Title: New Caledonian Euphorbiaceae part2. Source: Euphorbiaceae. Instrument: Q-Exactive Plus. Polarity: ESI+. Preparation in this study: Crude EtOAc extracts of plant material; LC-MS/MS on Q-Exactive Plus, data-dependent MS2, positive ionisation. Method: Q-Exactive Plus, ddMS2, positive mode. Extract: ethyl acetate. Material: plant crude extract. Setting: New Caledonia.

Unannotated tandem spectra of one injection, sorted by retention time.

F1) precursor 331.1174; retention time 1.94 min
strong (>30%): 87.0446 169.1013 173.0960 179.0853 181.1012 197.0961 209.0963 225.0910 227.1066 243.1019 253.0860
medium (5-30%): 159.0805 171.0806 199.0754

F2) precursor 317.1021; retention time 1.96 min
strong (>30%): 121.0652 149.0600 165.0549 177.0549 185.0965 197.0963 199.1121 201.0912 209.0956 213.0903 225.0913 243.1021 253.0862 271.0967

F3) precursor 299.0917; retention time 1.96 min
strong (>30%): 169.1017 181.1014 185.0968 197.0963 209.0963 211.0756 225.0912 253.0860 271.0967
medium (5-30%): 166.0779 199.1117 213.0917 227.1073 299.0916

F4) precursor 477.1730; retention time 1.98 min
strong (>30%): 205.0471
medium (5-30%): 206.0511 266.0761 477.1732
weak (<5%): 189.0521

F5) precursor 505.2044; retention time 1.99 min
strong (>30%): 205.0470
medium (5-30%): 206.0504 217.0834 293.0991 307.1148 505.2039

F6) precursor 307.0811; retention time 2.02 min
strong (>30%): 147.0442 161.0598 189.0547 201.0548
medium (5-30%): 61.0292 133.0650 173.0598 177.0549 187.0755 199.0760 213.0547 215.0703 229.0496 243.0654

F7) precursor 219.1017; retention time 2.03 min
strong (>30%): 174.0676 189.0910 201.0910 219.1016
medium (5-30%): 129.0699 131.0856 141.0699 157.0648 158.0728 159.0804 169.0647 175.0752 186.0674 190.0942

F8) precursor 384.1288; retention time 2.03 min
strong (>30%): 161.0598 187.0393 189.0547 201.0550 243.0649
medium (5-30%): 114.0918 123.0442 147.0443 215.0706 229.0504 261.0763 296.1881 307.0818
weak (<5%): 167.0699

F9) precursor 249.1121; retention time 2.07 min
strong (>30%): 131.0856 159.0804 187.0753 204.0780 249.1119
medium (5-30%): 129.0699 157.0648 161.0960 170.0721 171.0802 189.0910 199.0751 216.0780 231.1013

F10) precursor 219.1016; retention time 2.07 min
strong (>30%): 131.0856 174.0675 189.0909 201.0909 219.1015
medium (5-30%): 129.0700 141.0698 157.0648 159.0805 169.0645 175.0732 186.0675 190.0943 202.0943

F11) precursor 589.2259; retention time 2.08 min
strong (>30%): 589.2258
medium (5-30%): 397.1240 443.1679 527.9750
weak (<5%): 101.0497

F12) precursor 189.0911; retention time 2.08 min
strong (>30%): 174.0675 189.0910
medium (5-30%): 129.0700 157.0648 158.0727
weak (<5%): 105.0700 128.0622 131.0856 133.1015 143.0854 144.9473 161.0962 171.0804 175.0711

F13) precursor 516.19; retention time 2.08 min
strong (>30%): 63.8835 137.0599 516.1918
medium (5-30%): 151.0414 175.0190 189.0914 201.0910 219.1018 343.1601 469.6532

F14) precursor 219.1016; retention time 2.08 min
strong (>30%): 174.0676 189.0910 201.0910 219.1016
medium (5-30%): 129.0701 131.0857 141.0699 157.0649 159.0805 169.0646 170.0726 175.0749 186.0675 190.0943

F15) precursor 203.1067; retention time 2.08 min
strong (>30%): 143.0856 171.0805 175.0754 203.1068
medium (5-30%): 84.9603 128.0621 143.0494 161.0598 162.0676 174.0677 188.0834
weak (<5%): 137.0598 172.0836 176.0792

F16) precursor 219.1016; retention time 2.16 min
strong (>30%): 174.0675 189.0910 201.0909 219.1014
medium (5-30%): 129.0700 131.0855 141.0699 157.0648 158.0726 159.0804 169.0646 175.0750 186.0675 190.0946

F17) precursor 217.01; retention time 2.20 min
strong (>30%): 157.0108
medium (5-30%): 61.0113 111.0442 139.0000 155.0701 173.0808

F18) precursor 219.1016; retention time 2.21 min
strong (>30%): 159.0805 174.0675 189.0909 201.0909 219.1014
medium (5-30%): 129.0701 131.0856 141.0696 157.0648 158.0729 159.0065 169.0645 175.0749 186.0675

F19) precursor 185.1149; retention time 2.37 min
strong (>30%): 63.9518 185.1153
medium (5-30%): 116.9721 117.9803 153.0542 157.0117
weak (<5%): 134.9203 153.0006 157.1017 166.9965 174.9853

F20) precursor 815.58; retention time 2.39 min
strong (>30%): 815.5806
weak (<5%): 64.1439

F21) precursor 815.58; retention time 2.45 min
strong (>30%): 814.5776 815.5803

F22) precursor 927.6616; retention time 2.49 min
strong (>30%): 927.6605
weak (<5%): 64.4762

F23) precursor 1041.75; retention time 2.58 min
strong (>30%): 1040.7451 1041.7474

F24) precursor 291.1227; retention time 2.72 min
strong (>30%): 123.0441 139.0388 231.1011 249.1119
medium (5-30%): 147.0437 159.0802 170.0723 171.0806 187.0752 189.0910 204.0775 207.0641 216.0779 291.1229

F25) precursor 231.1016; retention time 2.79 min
strong (>30%): 157.1011 185.0960 231.1013
medium (5-30%): 105.0702 142.0778 147.0805 161.0960 171.0802 175.1117 186.1010 187.1117 189.0909 203.1066 213.0909

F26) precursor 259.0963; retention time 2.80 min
strong (>30%): 63.9590 157.1009 169.1007 171.0803 185.0960 199.0751 213.0909 231.1010 259.0961
medium (5-30%): 131.0854 143.0854 145.1013 187.1118 241.0855

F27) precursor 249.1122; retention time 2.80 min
strong (>30%): 157.1012 161.0957 175.1120 185.0958 186.1035 187.1114 203.1066 231.1015 249.1117
medium (5-30%): 135.0443 135.1168 159.0803 159.1169 189.0907

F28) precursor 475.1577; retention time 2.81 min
strong (>30%): 63.9641 114.0915 371.1460 415.1357 475.1576
medium (5-30%): 167.0705 228.1600 416.1383
weak (<5%): 209.1648

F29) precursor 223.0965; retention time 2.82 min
strong (>30%): 205.0856
medium (5-30%): 177.0908 206.0890 223.0961

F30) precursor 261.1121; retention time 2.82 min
strong (>30%): 189.0907 201.0907 219.1012
medium (5-30%): 131.0854 141.0697 157.0647 159.0802 169.0646 170.0723 174.0674 186.0673 202.0941 261.1105
weak (<5%): 220.1044

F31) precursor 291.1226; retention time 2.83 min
strong (>30%): 123.0440 139.0387 216.0775 231.1012 249.1118 291.1237
medium (5-30%): 65.0094 147.0436 159.0805 170.0723 171.0801 187.0752 189.0900 204.0780

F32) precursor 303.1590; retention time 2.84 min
strong (>30%): 151.0388 303.1585
medium (5-30%): 97.0650 99.0807 109.1013 137.0959 151.0750 151.1115 159.0802 177.0908 179.1064 191.0700 201.0906 217.0855

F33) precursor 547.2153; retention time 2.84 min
strong (>30%): 63.9380 205.0468
medium (5-30%): 114.0914 209.1644 259.0938 293.0986 307.1151 547.2108

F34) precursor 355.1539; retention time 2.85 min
strong (>30%): 137.0596 167.0701 313.1065
medium (5-30%): 107.0492 114.0914 263.1058 280.1086 291.1002 295.1315 298.0831 300.0991 323.1280 340.1299 355.1536

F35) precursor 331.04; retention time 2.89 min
strong (>30%): 299.0180 316.0206 331.0441
medium (5-30%): 114.0914 271.0229 300.0219 315.0124
weak (<5%): 317.0245

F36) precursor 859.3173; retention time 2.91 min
strong (>30%): 123.0434 137.0590 163.0382 299.0908 327.1204
medium (5-30%): 147.0434 153.0540 161.0589 165.0541 193.0488 267.0652 287.0898 313.1075 359.1484

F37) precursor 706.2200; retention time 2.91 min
strong (>30%): 151.0383 167.0695 181.0487 221.0799 303.0849
medium (5-30%): 107.0491 123.0437 139.0384 147.0434 152.0415 163.0383 165.0542 182.0524 233.0797

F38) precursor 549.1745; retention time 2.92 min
strong (>30%): 123.0435 139.0382
medium (5-30%): 64.0963 114.0909 151.0381 213.0897 259.0944
weak (<5%): 189.0896 209.1627 273.0740

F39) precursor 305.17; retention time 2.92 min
strong (>30%): 114.0909 151.0381 305.1737
medium (5-30%): 96.0808 121.1005 151.0746 152.0417 177.0905 201.0897 209.1641 269.1529
weak (<5%): 95.0854 167.0695 215.1063

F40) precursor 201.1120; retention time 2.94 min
strong (>30%): 55.0549 101.0600 111.0442 129.0546
medium (5-30%): 83.0496 145.1008 147.0649 155.9744 201.1118
weak (<5%): 159.1167

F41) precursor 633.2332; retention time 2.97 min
strong (>30%): 137.0596 189.0907
medium (5-30%): 123.0442 151.0751 153.0542 157.0645 201.0905 270.0886 283.0963 293.1166 307.0972 321.1121 325.1428 339.1228

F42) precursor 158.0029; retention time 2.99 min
strong (>30%): 97.0078 106.9920 125.0024
medium (5-30%): 55.9350 78.9974 115.9640 128.9506 135.9451 146.9610
weak (<5%): 90.9480 107.9505

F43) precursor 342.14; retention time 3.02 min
strong (>30%): 137.0595 270.0882 271.0951 291.1006 292.1047
medium (5-30%): 114.0916 138.0628 175.0751 187.0750 189.0907 239.0693 240.0748 263.1062 283.0957

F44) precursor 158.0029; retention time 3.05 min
strong (>30%): 97.0078 106.9921 125.0025
medium (5-30%): 55.9350 78.9974 115.9641 128.9507 135.9451 146.9611
weak (<5%): 90.9479 117.9594

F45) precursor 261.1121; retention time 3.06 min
strong (>30%): 189.0908 201.0908 219.1014
medium (5-30%): 141.0696 159.0799 169.0646 174.0668 175.0753 186.0675 191.1065 192.9617 202.0945
weak (<5%): 157.0645 193.9709

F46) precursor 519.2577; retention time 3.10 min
strong (>30%): 357.2032 519.2556
medium (5-30%): 114.0916 185.0413 358.2070
weak (<5%): 228.1587

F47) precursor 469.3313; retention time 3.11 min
strong (>30%): 95.0859 107.0857 109.1013 119.0856 121.1011 133.1011 135.1167 147.1165 149.1326 161.1316 175.1478 189.1633 191.1792 203.1792

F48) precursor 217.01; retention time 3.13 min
strong (>30%): 157.0108
medium (5-30%): 61.0113 139.0002 174.9850

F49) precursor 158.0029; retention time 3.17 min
strong (>30%): 97.0079 106.9922 125.0026
medium (5-30%): 55.9351 78.9975 115.9642 117.9596 128.9508 135.9453 146.9612
weak (<5%): 90.9480

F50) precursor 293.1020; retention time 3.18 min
strong (>30%): 107.0494 109.0650 137.0596 139.0388 145.1013 173.0959 201.0907
medium (5-30%): 81.0702 95.0493 111.0441 127.0755 159.0800 229.0856 247.0964

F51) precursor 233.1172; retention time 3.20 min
strong (>30%): 81.0704 105.0701 107.0857 119.0856 123.0804 145.0649 147.1164 159.1167 163.0751 165.1271 187.1117 189.1270 205.1225 233.1169

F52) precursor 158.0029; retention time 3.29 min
strong (>30%): 97.0078 106.9921 125.0025
medium (5-30%): 55.9350 78.9974 115.9641 117.9595 128.9506 135.9451 146.9611
weak (<5%): 74.9380 90.9480 107.9505

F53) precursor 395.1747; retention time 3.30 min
strong (>30%): 98.0966 311.1165
medium (5-30%): 182.1536

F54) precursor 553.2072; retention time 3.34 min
strong (>30%): 123.0440 139.0387
medium (5-30%): 151.0387 217.1219
weak (<5%): 273.0753

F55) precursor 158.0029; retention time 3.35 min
strong (>30%): 97.0079 106.9921 125.0025
medium (5-30%): 55.9350 78.9975 115.9641 128.9507 135.9452 146.9611
weak (<5%): 90.9480 117.9596

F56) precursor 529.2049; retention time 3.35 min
strong (>30%): 63.9159 436.1482 439.1357 454.1585 529.2040
medium (5-30%): 63.9124 221.0805 409.1227 421.1252 424.1485 425.1544 440.1356 453.1505 455.1621

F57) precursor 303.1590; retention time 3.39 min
strong (>30%): 151.0387 303.1583
medium (5-30%): 97.0650 109.1013 137.0958 151.0751 151.1114 159.0801 177.0905 179.1063 191.0698 201.0903 217.0851 285.1481

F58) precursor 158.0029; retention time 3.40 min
strong (>30%): 97.0079 106.9922 125.0025
medium (5-30%): 55.9351 78.9975 115.9642 117.9595 128.9507 135.9452 146.9613
weak (<5%): 74.9380 90.9480

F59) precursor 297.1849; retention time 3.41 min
strong (>30%): 173.0959 185.0959 187.1112 213.1273 279.1740
medium (5-30%): 197.0959 199.1116 211.1117 223.1113 236.9842 237.1273 239.1429 251.1420 297.1831

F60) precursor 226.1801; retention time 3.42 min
strong (>30%): 69.0704 81.0703 83.0859 95.0858 97.1014 107.0858 121.1011 163.1480 180.1744 226.1800
medium (5-30%): 55.0549 57.0706 67.0547 93.0701
